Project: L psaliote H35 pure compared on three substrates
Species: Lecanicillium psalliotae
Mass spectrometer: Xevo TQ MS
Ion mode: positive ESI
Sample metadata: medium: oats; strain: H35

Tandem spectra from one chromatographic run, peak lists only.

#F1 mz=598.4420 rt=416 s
very strong [above 60% of base peak]: [317.2050]
strong [25-60%]: [299.1964,579.4326,319.2222]
medium [5-25%]: [301.2138,320.2271,580.4387,318.2117,558.3854,302.2184,319.2408,195.1003]

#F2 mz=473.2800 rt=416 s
very strong [above 60% of base peak]: [431.2894,473.2846]
strong [25-60%]: [432.2985]
medium [5-25%]: [433.3129,433.2964,413.3381,239.1506,391.8800,213.1602,332.0844,417.2563,431.0216,355.2923,431.3582,133.0879,441.2824,433.2135,111.0554,430.3088,270.1458,310.1756,432.3420,456.3318,391.1761,273.2297,73.0416,412.3248]
weak [below 5%]: [324.2455]

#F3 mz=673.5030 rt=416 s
very strong [above 60% of base peak]: [673.4995]
weak [below 5%]: [613.4843,614.4843,375.2535,372.3223,335.2640,89.0587,671.4617,321.2417,377.3305,396.3088,322.2447]

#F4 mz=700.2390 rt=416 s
very strong [above 60% of base peak]: [355.0695]
strong [25-60%]: [281.0498,341.0196,266.9972,356.0721,429.0848]
medium [5-25%]: [357.0663,430.0867,371.1024,223.0618,207.0323,639.4899,282.0479,341.0016,342.0193,283.0508,641.5064,343.0165,267.9997,431.0927]
weak [below 5%]: [372.1141,639.5178,208.0314,640.4948,147.0690,373.0970]

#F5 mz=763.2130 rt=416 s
very strong [above 60% of base peak]: [355.0682,357.0680,356.0692]
strong [25-60%]: [281.0531,341.0143,342.0175]
medium [5-25%]: [267.0008,267.9940,223.0630,358.0655,283.0469,282.0526,207.0338,431.0869,343.0211,429.0824,344.0114,432.0826,343.0055,373.0977,359.0622,268.9925,225.0618,73.0460,371.0986,208.0296,502.4070,430.0782]

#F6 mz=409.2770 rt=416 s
very strong [above 60% of base peak]: [282.1989,249.1505,337.2457]
strong [25-60%]: [283.1938,376.3043,201.1241,265.1535,393.3123,251.0221,239.1797,149.1038,215.1763,355.0511,365.2751,201.1566,227.1419,392.3116,258.2289,259.1716,286.1936]
medium [5-25%]: [175.1006,284.1697,155.0816,361.2873,188.1147,393.0512,107.0852,367.2932]

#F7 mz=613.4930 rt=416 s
very strong [above 60% of base peak]: [613.5007]
strong [25-60%]: [335.2736]
medium [5-25%]: [336.2819]
weak [below 5%]: [235.0802,234.0767,261.2225,581.5330,573.5300,334.2755,379.3285,133.0992,163.1504,261.1804,572.5067,597.4896,378.3232,179.1056]

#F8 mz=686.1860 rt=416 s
very strong [above 60% of base peak]: [355.0679]
strong [25-60%]: [281.0510,356.0704,266.9994]
medium [5-25%]: [357.0675,341.0206,429.0877,223.0628,207.0341,283.0513,371.0966,358.0656,373.0977,248.0880,421.3157,431.0843,372.1009]
weak [below 5%]: [208.0318,299.0566,342.0151,642.4264,642.3940,282.0412,387.2780,684.5007,648.4217,73.0467,209.0352]

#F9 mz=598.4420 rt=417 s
very strong [above 60% of base peak]: [317.2062,579.4400]
strong [25-60%]: [580.4418,301.2168,319.2251,299.1995,318.2106,300.2027]
medium [5-25%]: [299.1867,302.2256,320.2346,581.4411]

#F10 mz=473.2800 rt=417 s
very strong [above 60% of base peak]: [431.2867]
strong [25-60%]: [432.3458]
medium [5-25%]: [432.3055,454.3513,316.1942,473.2870,219.1815,432.3873,319.1733,431.3560,282.1507,322.1735,432.2745,180.1398,202.0775,401.3256,413.2901,457.3197,201.1608,236.1509,433.6820,414.2932,429.2709,89.0565,184.1317,303.2315]
weak [below 5%]: [196.1260,265.1678]

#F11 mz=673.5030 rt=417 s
very strong [above 60% of base peak]: [673.5003]
weak [below 5%]: [377.3216,613.4822,337.2407]

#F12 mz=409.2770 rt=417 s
very strong [above 60% of base peak]: [409.2822,284.2145,394.3295]
strong [25-60%]: [135.1140,121.1005,284.1992,245.0705,283.1682,375.2889,251.1892,282.2017,377.4229,283.2029,164.0814,257.1433,391.1895,224.1470,232.1479,391.2889,285.1807,322.3024,189.1137,360.1249,284.1780,325.2108,212.1179,323.2369,334.2673]
